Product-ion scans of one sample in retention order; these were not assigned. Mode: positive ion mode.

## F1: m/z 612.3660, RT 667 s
282.215 (I=36) / 525.332 (I=41) / 536.286 (I=100) /
549.085 (I=38) / 561.985 (I=38) / 567.097 (I=53) /
567.251 (I=38) / 578.297 (I=39) / 578.352 (I=59) /
595.454 (I=74)

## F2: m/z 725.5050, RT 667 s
83.090 (I=41) / 264.017 (I=45) / 328.913 (I=66) /
389.211 (I=37) / 473.118 (I=88) / 587.683 (I=37) /
592.706 (I=41) / 644.088 (I=47) / 707.477 (I=59) /
713.098 (I=100)

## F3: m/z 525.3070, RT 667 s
89.058 (I=100) / 133.084 (I=42) / 133.093 (I=45) /
249.033 (I=54) / 266.183 (I=72) / 373.234 (I=87) /
443.818 (I=43) / 485.359 (I=37) / 496.322 (I=38) /
496.352 (I=49)

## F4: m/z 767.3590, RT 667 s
238.201 (I=2) / 543.369 (I=3) / 597.474 (I=3) /
603.536 (I=2) / 636.833 (I=3) / 639.452 (I=3) /
651.477 (I=2) / 685.754 (I=2) / 729.609 (I=2) /
767.364 (I=100)

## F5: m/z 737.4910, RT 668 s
159.144 (I=3) / 248.822 (I=7) / 449.846 (I=2) /
483.009 (I=3) / 508.319 (I=3) / 587.381 (I=3) /
625.810 (I=3) / 627.599 (I=2) / 711.308 (I=2) /
737.499 (I=100)

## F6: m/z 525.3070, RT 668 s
116.086 (I=22) / 133.082 (I=26) / 133.089 (I=70) /
177.109 (I=25) / 294.942 (I=73) / 326.196 (I=26) /
341.247 (I=24) / 443.148 (I=30) / 496.321 (I=100) /
496.833 (I=35)

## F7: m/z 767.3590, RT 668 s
128.079 (I=2) / 196.214 (I=2) / 327.176 (I=2) /
330.210 (I=2) / 571.299 (I=2) / 590.251 (I=2) /
646.191 (I=2) / 647.432 (I=2) / 730.611 (I=2) /
767.366 (I=100)

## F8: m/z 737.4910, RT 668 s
198.141 (I=2) / 219.066 (I=2) / 376.276 (I=2) /
390.239 (I=3) / 413.289 (I=3) / 449.093 (I=2) /
487.092 (I=3) / 648.728 (I=2) / 720.455 (I=2) /
737.501 (I=100)

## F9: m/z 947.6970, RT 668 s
115.072 (I=14) / 115.081 (I=24) / 117.092 (I=68) /
175.130 (I=77) / 175.141 (I=32) / 233.177 (I=100) /
392.216 (I=13) / 407.304 (I=24) / 465.347 (I=12) /
729.676 (I=15)

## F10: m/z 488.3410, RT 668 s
315.232 (I=53) / 344.736 (I=69) / 365.381 (I=65) /
398.353 (I=51) / 417.231 (I=59) / 427.211 (I=59) /
449.258 (I=80) / 465.302 (I=51) / 471.336 (I=78) /
471.352 (I=100)

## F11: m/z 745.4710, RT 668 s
101.062 (I=50) / 339.196 (I=46) / 415.259 (I=73) /
429.278 (I=46) / 487.401 (I=46) / 504.112 (I=57) /
584.448 (I=57) / 599.190 (I=59) / 620.072 (I=46) /
723.728 (I=100)

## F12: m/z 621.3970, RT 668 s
154.092 (I=7) / 212.010 (I=7) / 266.113 (I=9) /
269.167 (I=8) / 306.178 (I=7) / 422.930 (I=7) /
479.302 (I=15) / 493.348 (I=9) / 579.200 (I=7) /
621.406 (I=100)

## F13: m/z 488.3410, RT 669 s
147.107 (I=4) / 189.152 (I=4) / 199.160 (I=5) /
219.036 (I=7) / 346.249 (I=5) / 373.217 (I=5) /
374.914 (I=4) / 446.223 (I=5) / 471.468 (I=6) /
488.344 (I=100)

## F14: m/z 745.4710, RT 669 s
107.079 (I=4) / 161.128 (I=5) / 195.115 (I=7) /
413.276 (I=7) / 503.308 (I=4) / 607.229 (I=4) /
646.503 (I=7) / 665.421 (I=5) / 711.521 (I=4) /
745.477 (I=100)

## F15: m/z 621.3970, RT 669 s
103.037 (I=75) / 134.092 (I=72) / 202.977 (I=62) /
335.216 (I=67) / 354.035 (I=90) / 368.083 (I=67) /
576.112 (I=90) / 576.146 (I=87) / 577.357 (I=62) /
603.419 (I=100)

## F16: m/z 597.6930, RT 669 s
125.102 (I=98) / 133.989 (I=60) / 340.124 (I=56) /
357.433 (I=98) / 386.194 (I=50) / 409.964 (I=100) /
444.290 (I=72) / 488.366 (I=48) / 550.431 (I=68) /
569.289 (I=48)

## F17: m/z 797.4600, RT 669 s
197.129 (I=9) / 437.172 (I=3) / 453.160 (I=2) /
459.346 (I=2) / 610.327 (I=2) / 611.502 (I=2) /
750.457 (I=2) / 769.506 (I=2) / 775.344 (I=2) /
797.466 (I=100)

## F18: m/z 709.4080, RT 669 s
446.271 (I=4) / 561.396 (I=2) / 561.412 (I=4) /
597.383 (I=2) / 607.263 (I=3) / 661.401 (I=3) /
666.430 (I=2) / 668.135 (I=2) / 676.533 (I=2) /
709.418 (I=100)

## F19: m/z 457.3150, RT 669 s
165.042 (I=12) / 197.103 (I=16) / 259.169 (I=25) /
260.133 (I=14) / 296.200 (I=11) / 373.359 (I=23) /
401.294 (I=17) / 417.221 (I=12) / 423.808 (I=18) /
457.310 (I=100)

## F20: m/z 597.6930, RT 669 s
89.057 (I=68) / 117.090 (I=70) / 207.096 (I=95) /
385.734 (I=97) / 399.095 (I=81) / 407.206 (I=73) /
419.182 (I=76) / 423.257 (I=100) / 453.216 (I=73) /
524.209 (I=76)

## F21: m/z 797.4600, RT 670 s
177.110 (I=3) / 468.944 (I=4) / 580.277 (I=4) /
644.519 (I=5) / 714.979 (I=4) / 752.370 (I=7) /
753.767 (I=27) / 782.179 (I=4) / 788.514 (I=8) /
797.467 (I=100)

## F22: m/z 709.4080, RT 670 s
311.318 (I=3) / 364.766 (I=2) / 474.811 (I=2) /
499.932 (I=2) / 561.390 (I=2) / 561.405 (I=5) /
581.652 (I=2) / 616.715 (I=2) / 693.967 (I=2) /
709.415 (I=100)

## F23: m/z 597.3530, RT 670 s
184.073 (I=50) / 235.162 (I=69) / 281.126 (I=70) /
319.221 (I=46) / 464.143 (I=100) / 492.767 (I=48) /
497.338 (I=74) / 519.273 (I=52) / 573.203 (I=65) /
585.325 (I=52)

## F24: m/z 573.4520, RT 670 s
100.121 (I=12) / 235.172 (I=16) / 249.189 (I=14) /
275.164 (I=44) / 289.320 (I=14) / 292.199 (I=100) /
401.160 (I=16) / 401.187 (I=15) / 538.407 (I=16) /
573.452 (I=83)

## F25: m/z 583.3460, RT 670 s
73.049 (I=50) / 182.135 (I=100) / 215.090 (I=63) /
223.181 (I=92) / 385.183 (I=65) / 425.912 (I=48) /
442.307 (I=48) / 497.314 (I=48) / 533.341 (I=54) /
568.008 (I=48)

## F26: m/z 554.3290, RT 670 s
97.105 (I=69) / 133.064 (I=56) / 149.080 (I=67) /
395.250 (I=54) / 425.231 (I=64) / 467.235 (I=54) /
485.302 (I=100) / 518.337 (I=74) / 518.362 (I=95) /
528.341 (I=54)

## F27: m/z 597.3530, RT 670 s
120.073 (I=40) / 208.140 (I=28) / 227.180 (I=42) /
319.277 (I=43) / 339.171 (I=100) / 363.176 (I=45) /
524.849 (I=32) / 527.148 (I=27) / 543.331 (I=37) /
554.847 (I=38)

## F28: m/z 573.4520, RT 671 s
256.946 (I=41) / 284.172 (I=93) / 291.084 (I=29) /
292.212 (I=44) / 342.226 (I=66) / 400.301 (I=31) /
488.881 (I=50) / 500.318 (I=100) / 513.453 (I=53) /
530.319 (I=34)

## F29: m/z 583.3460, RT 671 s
117.091 (I=42) / 150.036 (I=100) / 356.334 (I=50) /
360.295 (I=42) / 385.188 (I=42) / 496.333 (I=77) /
497.300 (I=45) / 534.655 (I=44) / 565.308 (I=77) /
574.379 (I=50)

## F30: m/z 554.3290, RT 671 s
84.051 (I=32) / 133.093 (I=37) / 135.121 (I=35) /
176.136 (I=100) / 223.144 (I=44) / 230.252 (I=44) /
385.174 (I=36) / 447.782 (I=67) / 486.587 (I=33) /
518.819 (I=83)

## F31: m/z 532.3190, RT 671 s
74.100 (I=10) / 237.043 (I=10) / 385.293 (I=100) /
393.238 (I=12) / 394.329 (I=11) / 404.215 (I=15) /
492.321 (I=11) / 496.327 (I=36) / 496.836 (I=16) /
497.854 (I=14)

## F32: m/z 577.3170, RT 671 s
267.259 (I=11) / 273.151 (I=10) / 394.384 (I=12) /
429.307 (I=53) / 429.327 (I=100) / 430.335 (I=17) /
445.266 (I=14) / 477.282 (I=14) / 537.251 (I=14) /
548.665 (I=10)

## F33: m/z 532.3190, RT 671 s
153.102 (I=18) / 385.294 (I=100) / 445.773 (I=7) /
451.276 (I=7) / 460.311 (I=7) / 492.324 (I=9) /
496.334 (I=14) / 496.828 (I=11) / 496.845 (I=6) /
503.815 (I=6)

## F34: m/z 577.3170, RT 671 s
107.973 (I=4) / 256.109 (I=3) / 304.155 (I=3) /
429.324 (I=100) / 430.320 (I=12) / 430.342 (I=5) /
449.941 (I=4) / 504.313 (I=3) / 537.329 (I=6) /
544.674 (I=4)

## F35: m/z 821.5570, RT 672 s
392.107 (I=3) / 445.209 (I=3) / 534.336 (I=4) /
558.261 (I=4) / 678.277 (I=3) / 745.316 (I=8) /
786.331 (I=3) / 802.177 (I=3) / 804.540 (I=4) /
821.558 (I=100)

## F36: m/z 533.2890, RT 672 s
217.103 (I=4) / 367.264 (I=5) / 368.133 (I=3) /
375.442 (I=3) / 385.276 (I=17) / 385.294 (I=100) /
386.293 (I=9) / 386.310 (I=9) / 496.810 (I=4) /
496.830 (I=3)

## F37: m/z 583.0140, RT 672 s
100.112 (I=49) / 133.084 (I=80) / 372.802 (I=67) /
413.225 (I=100) / 425.220 (I=65) / 472.795 (I=75) /
501.935 (I=51) / 540.400 (I=51) / 554.357 (I=57) /
562.343 (I=65)

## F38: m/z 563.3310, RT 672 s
164.994 (I=72) / 203.101 (I=57) / 205.131 (I=61) /
239.102 (I=59) / 373.228 (I=57) / 414.969 (I=63) /
441.797 (I=96) / 446.281 (I=63) / 514.994 (I=54) /
558.626 (I=100)

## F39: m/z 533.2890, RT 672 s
112.114 (I=4) / 256.957 (I=2) / 385.293 (I=100) /
386.292 (I=14) / 386.309 (I=4) / 431.217 (I=2) /
486.148 (I=4) / 493.295 (I=3) / 495.822 (I=2) /
496.824 (I=3)

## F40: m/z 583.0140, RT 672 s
143.104 (I=55) / 183.121 (I=82) / 230.236 (I=61) /
264.810 (I=84) / 278.238 (I=73) / 327.211 (I=100) /
341.261 (I=100) / 375.314 (I=55) / 521.411 (I=57) /
575.350 (I=63)

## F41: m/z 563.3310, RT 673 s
196.975 (I=26) / 264.862 (I=33) / 365.085 (I=25) /
375.187 (I=57) / 390.299 (I=25) / 433.230 (I=25) /
441.806 (I=100) / 489.324 (I=40) / 491.302 (I=28) /
514.656 (I=26)

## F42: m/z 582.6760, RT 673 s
164.105 (I=47) / 199.201 (I=43) / 293.176 (I=100) /
299.162 (I=51) / 305.096 (I=47) / 416.211 (I=45) /
422.791 (I=45) / 494.865 (I=55) / 507.255 (I=55) /
543.207 (I=65)

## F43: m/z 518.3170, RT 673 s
109.109 (I=38) / 189.049 (I=38) / 215.176 (I=34) /
241.110 (I=37) / 252.275 (I=42) / 339.066 (I=37) /
391.315 (I=39) / 395.142 (I=48) / 397.134 (I=100) /
416.057 (I=61)

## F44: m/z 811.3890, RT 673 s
177.113 (I=8) / 416.691 (I=5) / 513.180 (I=7) /
613.357 (I=5) / 632.312 (I=7) / 635.380 (I=10) /
691.402 (I=6) / 773.166 (I=7) / 793.438 (I=6) /
811.382 (I=100)

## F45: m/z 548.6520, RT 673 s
103.075 (I=33) / 137.039 (I=47) / 233.181 (I=36) /
303.271 (I=34) / 317.212 (I=25) / 376.324 (I=100) /
419.019 (I=27) / 472.301 (I=41) / 532.993 (I=43) /
548.653 (I=73)

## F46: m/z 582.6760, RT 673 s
142.033 (I=24) / 261.093 (I=35) / 281.164 (I=30) /
407.246 (I=35) / 451.298 (I=37) / 459.949 (I=100) /
541.342 (I=75) / 549.353 (I=39) / 569.000 (I=23) /
576.353 (I=30)

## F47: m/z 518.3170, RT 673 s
149.144 (I=36) / 245.044 (I=35) / 395.128 (I=35) /
396.132 (I=27) / 397.132 (I=100) / 397.147 (I=63) /
420.291 (I=23) / 437.325 (I=30) / 438.158 (I=33) /
501.190 (I=45)

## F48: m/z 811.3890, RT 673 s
290.960 (I=7) / 385.190 (I=7) / 511.168 (I=8) /
532.863 (I=8) / 591.015 (I=11) / 611.371 (I=7) /
709.782 (I=6) / 710.432 (I=7) / 788.714 (I=6) /
811.384 (I=100)

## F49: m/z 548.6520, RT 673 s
128.081 (I=41) / 154.909 (I=57) / 213.112 (I=39) /
251.128 (I=54) / 354.364 (I=40) / 394.258 (I=40) /
400.327 (I=52) / 437.206 (I=57) / 489.822 (I=46) /
545.102 (I=100)

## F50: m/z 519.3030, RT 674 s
204.055 (I=9) / 225.163 (I=6) / 330.660 (I=12) /
345.168 (I=6) / 353.063 (I=10) / 367.082 (I=6) /
397.136 (I=100) / 438.165 (I=11) / 479.314 (I=6) /
480.247 (I=5)

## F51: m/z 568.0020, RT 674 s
64.980 (I=66) / 188.072 (I=62) / 252.205 (I=52) /
312.242 (I=67) / 414.907 (I=48) / 442.680 (I=86) /
526.100 (I=55) / 527.114 (I=53) / 528.244 (I=100) /
529.025 (I=71)

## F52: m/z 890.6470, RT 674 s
59.030 (I=8) / 101.061 (I=100) / 102.060 (I=8) /
117.095 (I=9) / 159.108 (I=22) / 195.119 (I=16) /
217.148 (I=23) / 668.841 (I=14) / 705.410 (I=13) /
890.649 (I=88)

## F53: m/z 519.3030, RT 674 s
208.077 (I=11) / 211.121 (I=7) / 217.052 (I=11) /
268.947 (I=10) / 315.176 (I=7) / 395.118 (I=23) /
397.131 (I=100) / 397.148 (I=22) / 398.152 (I=7) /
479.309 (I=16)

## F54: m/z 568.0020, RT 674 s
265.103 (I=57) / 295.098 (I=48) / 305.157 (I=62) /
345.241 (I=59) / 365.164 (I=52) / 371.233 (I=52) /
385.183 (I=100) / 386.187 (I=69) / 496.322 (I=52) /
528.281 (I=50)

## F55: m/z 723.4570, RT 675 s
180.120 (I=56) / 280.191 (I=78) / 297.187 (I=67) /
385.192 (I=69) / 387.181 (I=56) / 438.691 (I=64) /
523.207 (I=100) / 585.251 (I=87) / 695.956 (I=60) /
706.361 (I=58)

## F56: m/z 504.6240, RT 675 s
108.086 (I=50) / 188.119 (I=72) / 249.042 (I=47) /
256.302 (I=83) / 272.864 (I=53) / 321.173 (I=69) /
385.182 (I=72) / 386.190 (I=60) / 409.687 (I=100) /
430.782 (I=52)

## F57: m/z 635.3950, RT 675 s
147.072 (I=50) / 166.095 (I=60) / 270.219 (I=86) /
273.098 (I=54) / 273.858 (I=66) / 443.920 (I=80) /
450.277 (I=80) / 588.193 (I=58) / 608.396 (I=60) /
618.592 (I=100)

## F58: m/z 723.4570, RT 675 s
117.094 (I=1) / 161.150 (I=1) / 221.147 (I=1) /
233.184 (I=1) / 244.818 (I=1) / 370.259 (I=1) /
514.307 (I=1) / 532.331 (I=1) / 542.798 (I=2) /
723.466 (I=100)

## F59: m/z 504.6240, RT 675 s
107.963 (I=43) / 215.119 (I=64) / 223.158 (I=48) /
231.006 (I=88) / 240.236 (I=51) / 317.186 (I=100) /
403.145 (I=67) / 442.010 (I=63) / 460.253 (I=43) /
465.339 (I=70)

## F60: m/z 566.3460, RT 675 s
101.095 (I=31) / 143.073 (I=57) / 250.106 (I=53) /
316.186 (I=35) / 386.185 (I=31) / 452.281 (I=31) /
462.120 (I=49) / 548.356 (I=34) / 549.344 (I=58) /
566.345 (I=100)

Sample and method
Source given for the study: cover crops
Preparation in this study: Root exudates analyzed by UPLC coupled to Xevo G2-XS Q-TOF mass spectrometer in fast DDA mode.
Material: root exudate
Title: CoverCrop RootExudates LCMS/MS DDA
Tags: cover crops
